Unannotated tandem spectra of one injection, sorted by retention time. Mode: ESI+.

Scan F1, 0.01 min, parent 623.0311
- tall [50-100%]: 540.0080 623.0322
- medium [10-50%]: 393.9713 413.9793 415.9724 455.9874 475.9938 477.9907 541.0109 558.0174

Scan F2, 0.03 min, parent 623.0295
- tall [50-100%]: 540.0068 623.0338
- medium [10-50%]: 393.9731 413.9786 415.9731 455.9891 475.9946 477.9898 541.0076 558.0184

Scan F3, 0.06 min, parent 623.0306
- tall [50-100%]: 540.0057 623.0310
- medium [10-50%]: 393.9709 413.9765 415.9713 455.9879 475.9934 477.9890 541.0088 558.0159

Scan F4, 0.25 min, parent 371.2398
- tall [50-100%]: 118.0854 194.1310 195.1135 254.1618
- medium [10-50%]: 140.0677 167.1175 186.9108 196.1180 204.9232 255.1637

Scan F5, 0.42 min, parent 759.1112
- tall [50-100%]: 622.0276
- medium [10-50%]: 121.0644 138.0923 623.0350
- short [0-10%]: 624.0336

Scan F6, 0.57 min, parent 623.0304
- tall [50-100%]: 540.0054 623.0312
- medium [10-50%]: 331.9545 393.9703 415.9718 455.9884 475.9917 477.9893 541.0071 558.0160

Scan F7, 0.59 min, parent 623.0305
- tall [50-100%]: 540.0073 623.0328
- medium [10-50%]: 393.9707 413.9747 415.9733 455.9860 475.9945 477.9898 541.0081 558.0162

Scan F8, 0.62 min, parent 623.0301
- tall [50-100%]: 540.0059 623.0312
- medium [10-50%]: 393.9697 415.9725 455.9883 475.9928 477.9897 558.0140
- short [0-10%]: 413.9764 541.0087

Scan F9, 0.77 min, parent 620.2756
- tall [50-100%]: 540.0059
- medium [10-50%]: 393.9698 413.9751 415.9718 455.9886 475.9947 477.9889 541.0054 558.0175
- short [0-10%]: 331.9532

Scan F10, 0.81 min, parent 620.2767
- tall [50-100%]: 540.0056
- medium [10-50%]: 393.9725 415.9737 455.9869 475.9925 477.9897 558.0169
- short [0-10%]: 331.9541 413.9782 541.0116

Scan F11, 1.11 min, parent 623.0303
- tall [50-100%]: 540.0062 623.0320
- medium [10-50%]: 393.9703 413.9769 415.9721 455.9869 475.9941 477.9897 541.0114 558.0168

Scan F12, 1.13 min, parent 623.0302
- tall [50-100%]: 540.0059 623.0325
- medium [10-50%]: 393.9704 415.9730 455.9868 475.9935 477.9893 558.0173
- short [0-10%]: 413.9773 541.0056

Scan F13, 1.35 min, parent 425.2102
- tall [50-100%]: 244.1294
- medium [10-50%]: 147.0750 227.1018
- short [0-10%]: 84.0438 129.1060 133.0692 157.1355 183.1464 197.1307 314.1741

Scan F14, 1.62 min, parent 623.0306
- tall [50-100%]: 540.0067 623.0320
- medium [10-50%]: 393.9716 413.9755 415.9721 455.9872 475.9935 477.9892 541.0070 558.0167

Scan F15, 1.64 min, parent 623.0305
- tall [50-100%]: 540.0067 623.0317
- medium [10-50%]: 393.9704 413.9762 415.9726 455.9869 475.9925 477.9890 541.0090 558.0166

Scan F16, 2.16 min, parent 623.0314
- tall [50-100%]: 540.0062 623.0318
- medium [10-50%]: 393.9716 413.9777 415.9722 455.9877 475.9941 477.9896 541.0086 558.0152

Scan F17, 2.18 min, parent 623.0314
- tall [50-100%]: 540.0058 623.0319
- medium [10-50%]: 393.9721 413.9763 415.9725 455.9887 475.9956 477.9898 541.0100 558.0182

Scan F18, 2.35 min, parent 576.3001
- tall [50-100%]: 314.1712
- medium [10-50%]: 213.1256 217.1278 245.1299 315.1710 428.2224
- short [0-10%]: 226.1247 266.1221 350.2026 576.2986

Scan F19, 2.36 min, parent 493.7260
- tall [50-100%]: 230.1131
- medium [10-50%]: 155.0849 229.1579 240.0949 240.1734 311.2010
- short [0-10%]: 230.1464 339.2148 373.1336 483.1835

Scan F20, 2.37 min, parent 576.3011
- tall [50-100%]: 314.1712
- medium [10-50%]: 217.1195 315.1757
- short [0-10%]: 245.1308 249.1013 266.1244 363.1858 428.2176 573.3129 576.2945

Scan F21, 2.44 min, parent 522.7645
- tall [50-100%]: 332.1463
- medium [10-50%]: 86.0966 148.0603 185.0903 235.0914 242.1507 314.1353 333.1486 472.2367
- short [0-10%]: 131.1166

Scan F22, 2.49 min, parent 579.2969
- tall [50-100%]: 217.1194 314.1683
- medium [10-50%]: 203.1035 229.1577 315.1755 332.1293
- short [0-10%]: 235.1179 350.1377 363.1788 576.3154

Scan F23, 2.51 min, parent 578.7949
- tall [50-100%]: 217.1187
- medium [10-50%]: 314.1727 576.2761 577.2841
- short [0-10%]: 116.0736 218.1212 229.1607 235.1158 350.1363 469.2028

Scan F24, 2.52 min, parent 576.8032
- tall [50-100%]: 217.1193 314.1688
- medium [10-50%]: 226.1202 245.1267 315.1814 331.1592 428.2076 469.2020 575.2790
- short [0-10%]: 203.1019

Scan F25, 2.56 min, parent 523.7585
- tall [50-100%]: 217.1180 314.1697
- medium [10-50%]: 183.1548 199.1091 211.1398 218.1203 315.1717
- short [0-10%]: 195.1146 227.1124 244.1299

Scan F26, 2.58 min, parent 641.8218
- tall [50-100%]: 314.1700
- medium [10-50%]: 217.1204 244.1341 315.1733 641.8173
- short [0-10%]: 241.1127 269.1107 316.1669 332.1534 397.1704

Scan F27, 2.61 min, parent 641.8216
- tall [50-100%]: 314.1709
- medium [10-50%]: 217.1168 315.1726 397.1708
- short [0-10%]: 213.1278 269.1056 363.1762 525.3154 627.7552 641.8251

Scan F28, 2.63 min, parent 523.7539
- tall [50-100%]: 217.1187
- medium [10-50%]: 129.1039 133.0597 199.1090 201.1227 231.0961 244.1297 245.1127 314.1721
- short [0-10%]: 244.0897

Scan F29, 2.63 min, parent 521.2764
- tall [50-100%]: 217.1190
- medium [10-50%]: 129.1008 201.1251 218.1194 229.1165 244.1276 245.1133 314.1689
- short [0-10%]: 130.0504 133.0605

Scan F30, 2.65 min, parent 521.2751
- tall [50-100%]: 217.1185
- medium [10-50%]: 201.1237 229.1189 245.1139
- short [0-10%]: 129.1034 133.0597 199.1084 218.1206 244.0913 314.1685

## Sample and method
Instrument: maXis
Run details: time: 12 h; setting: bioreactor; treatment: Tyrosocholic acid
Dataset: Bile Acid Bioreactor Samples
Accession: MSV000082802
